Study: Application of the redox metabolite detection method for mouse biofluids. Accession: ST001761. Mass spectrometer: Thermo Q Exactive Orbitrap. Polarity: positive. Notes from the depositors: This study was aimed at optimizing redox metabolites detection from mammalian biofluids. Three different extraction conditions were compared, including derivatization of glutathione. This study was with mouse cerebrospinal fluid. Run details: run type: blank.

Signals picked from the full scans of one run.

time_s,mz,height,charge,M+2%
126,241.173,1.3e5,-,-
126,400.215,1.1e5,-,-
126,482.360,8.6e4,-,-
126,200.164,8.4e4,-,-
126,171.120,7.7e4,-,-
126,273.181,7.4e4,-,-
128,333.201,7.6e4,-,-
129,289.175,7.4e4,-,-
132,171.106,7.7e4,-,-
135,111.055,1.1e5,-,-
137,214.253,1.1e5,-,-
137,171.120,8.5e4,-,-
138,296.045,2.4e5,-,-
138,340.393,2.3e5,1,-
138,250.988,1.3e5,-,-
138,128.082,7.7e4,-,-
138,463.147,7.4e4,-,-
138,139.988,7.3e4,-,-
143,74.096,8.1e6,-,-
143,173.117,7.4e4,-,-
149,237.123,2.8e5,-,-
149,180.102,1.7e5,-,-
149,232.118,1.2e5,-,-
149,385.197,1.1e5,-,-
149,298.346,9.3e4,-,-
149,320.170,7.5e4,-,-
150,239.139,3.4e7,1,1
150,284.196,2.3e7,-,-
150,171.113,1.3e7,-,-
150,342.202,1.5e6,1,-
150,261.120,1.1e6,1,-
150,409.244,4.1e5,-,-
150,318.154,3.0e5,-,-
150,477.270,2.6e5,-,-
150,225.123,2.5e5,-,-
150,240.136,2.1e5,-,-
150,280.165,2.1e5,-,-
150,146.027,1.8e5,-,-
150,324.143,1.6e5,-,-
150,221.128,1.6e5,-,-
